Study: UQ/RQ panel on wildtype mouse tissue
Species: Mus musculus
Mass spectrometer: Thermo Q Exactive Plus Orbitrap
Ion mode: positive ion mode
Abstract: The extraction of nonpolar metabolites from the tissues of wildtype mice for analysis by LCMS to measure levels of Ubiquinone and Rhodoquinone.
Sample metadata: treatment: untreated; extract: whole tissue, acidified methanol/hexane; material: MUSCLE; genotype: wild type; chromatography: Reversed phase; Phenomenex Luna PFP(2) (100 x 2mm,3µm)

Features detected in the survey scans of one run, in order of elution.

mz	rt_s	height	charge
622.542	259	2.3e4	-
743.435	260	5.6e4	-
631.473	260	5.6e4	-
761.581	260	5.5e4	-
671.453	260	5.5e4	-
737.485	260	5.4e4	1
659.529	260	5.3e4	-
954.731	260	5.1e4	-
957.725	260	5.0e4	-
820.601	260	5.0e4	-
667.403	260	5.0e4	-
837.570	260	5.0e4	-
851.577	260	4.9e4	-
755.577	260	4.7e4	-
833.420	260	4.7e4	-
809.540	260	4.7e4	-
930.710	260	4.6e4	-
956.739	260	4.6e4	-
723.465	260	4.6e4	-
733.542	260	4.4e4	-
771.602	260	4.4e4	-
629.616	260	4.4e4	-
961.729	260	4.3e4	-
872.772	260	4.2e4	-
795.516	260	4.1e4	-
815.658	260	4.1e4	-
900.651	260	4.0e4	-
689.497	260	3.9e4	-
662.445	260	3.8e4	-
688.387	260	3.7e4	-
787.460	260	3.7e4	-
797.641	260	3.5e4	-
646.619	260	3.5e4	-
875.644	260	3.4e4	-
877.580	260	3.4e4	-
701.535	260	3.3e4	-
975.725	260	3.3e4	-
605.610	260	3.2e4	-
812.657	260	3.2e4	-
993.676	260	3.1e4	-
600.346	260	3.0e4	-
746.556	260	3.0e4	-
960.712	260	3.0e4	-
703.514	260	3.0e4	-
818.593	260	2.9e4	-
977.698	260	2.7e4	-
613.347	260	2.4e4	-
763.502	260	2.4e4	-
844.616	260	2.4e4	-
630.786	260	2.2e4	-
980.728	260	2.1e4	-
624.383	260	2.1e4	-
862.639	260	2.1e4	-
629.481	261	5.0e4	-
618.620	261	5.0e4	1
774.578	261	4.4e4	-
831.637	261	4.3e4	-
766.514	261	4.1e4	-
845.518	261	3.8e4	-
808.678	261	3.8e4	-
796.647	261	3.1e4	-
704.508	261	3.1e4	-
684.389	261	2.7e4	-
873.627	261	2.6e4	-
601.612	261	2.3e4	-
816.646	261	2.8e4	-
804.619	261	2.6e4	-
768.624	261	2.4e4	-
626.497	261	2.2e4	-
988.691	261	2.2e4	1
842.703	262	4.1e4	-
618.416	262	3.2e4	-
756.612	262	3.1e4	-
604.445	262	2.7e4	-
735.498	262	2.1e4	-
684.542	263	3.6e4	-
650.438	263	3.0e4	-
656.230	263	5.7e4	-
836.612	263	5.5e4	-
624.588	263	2.5e4	-
865.155	264	5.0e4	1
813.632	264	5.0e4	-
916.685	264	4.8e4	-
674.495	264	3.8e4	-
959.714	264	3.6e4	-
830.630	264	3.4e4	-
894.176	264	3.1e4	-
826.669	264	2.7e4	-
698.553	264	2.4e4	-
874.779	264	2.4e4	-
687.515	264	2.3e4	-
815.649	264	5.3e4	-
955.737	264	4.8e4	1
888.745	264	4.2e4	-
963.738	264	4.1e4	-
661.442	264	3.5e4	-
644.369	264	3.3e4	-
742.580	264	3.2e4	-
965.701	264	3.1e4	-
633.423	264	3.1e4	-
643.523	264	2.6e4	-
833.579	264	2.3e4	-
726.449	264	2.3e4	-
692.477	264	2.0e4	-
782.657	265	3.6e4	-
764.658	265	2.0e4	-
800.656	266	4.8e4	-
828.631	266	2.9e4	-
821.591	266	2.6e4	-
839.666	266	4.7e4	-
829.627	266	4.6e4	-
751.493	266	4.6e4	-
627.390	266	4.1e4	-
723.482	266	4.0e4	-
962.736	266	3.4e4	-
877.599	266	2.8e4	-
636.419	266	2.8e4	-
743.569	266	2.7e4	-
694.611	266	2.6e4	-
783.640	266	2.5e4	-
676.516	266	2.1e4	-
609.356	266	2.1e4	-
664.573	266	2.0e4	-
617.413	266	2.0e4	-
694.462	267	3.9e4	-
612.359	267	3.5e4	-
748.524	267	3.3e4	-
605.609	267	2.9e4	-
717.549	267	2.4e4	-
736.630	267	2.2e4	-
842.693	267	5.0e4	-
616.607	267	3.4e4	-
705.492	267	3.3e4	-
736.510	267	3.1e4	-
715.436	267	2.8e4	-
995.691	267	2.7e4	-
602.598	267	2.5e4	-
976.730	267	2.4e4	-
974.734	267	2.4e4	-
844.699	267	2.3e4	-
903.678	268	4.1e4	-
977.723	268	2.7e4	-
813.625	269	5.0e4	-
743.418	269	4.3e4	-
608.575	269	4.1e4	-
722.625	269	3.1e4	-
622.568	269	2.5e4	-
736.652	270	3.3e4	-
678.595	270	3.2e4	1
778.680	270	2.8e4	-
792.549	270	2.7e4	-
901.676	271	5.0e4	-
753.494	271	4.7e4	-
750.657	271	4.3e4	-
848.632	271	4.2e4	-
765.505	271	4.2e4	-
972.751	271	3.7e4	-
961.718	271	3.5e4	-
780.686	271	3.4e4	-
667.413	271	3.2e4	-
668.616	271	3.2e4	-
880.614	271	3.2e4	-
710.634	271	2.8e4	-
834.440	271	2.4e4	-
795.665	271	2.2e4	-
794.701	271	5.6e4	-
843.687	271	5.6e4	-
766.662	271	5.1e4	-
771.631	271	5.0e4	-
817.605	271	4.8e4	-
667.532	271	4.8e4	-
694.622	271	4.0e4	-
783.616	271	3.9e4	-
750.509	271	3.8e4	-
847.623	271	3.7e4	-
726.587	271	3.4e4	-
875.634	271	3.3e4	-
727.592	271	3.3e4	-
722.639	271	3.2e4	-
740.619	271	2.9e4	-
853.717	271	2.9e4	-
696.637	271	2.8e4	-
793.683	271	2.8e4	-
638.573	271	2.5e4	-
779.689	271	2.3e4	-
645.559	271	2.0e4	-
842.700	272	5.7e4	-
800.641	272	5.3e4	-
957.705	272	5.2e4	-
890.643	272	5.2e4	-
728.610	272	5.2e4	-
736.531	272	5.1e4	-
689.486	272	4.9e4	-
602.522	272	4.9e4	-
680.612	272	4.9e4	1
821.577	272	4.6e4	-
796.673	272	4.3e4	-
685.571	272	4.3e4	-
811.679	272	4.1e4	-
970.739	272	4.1e4	1
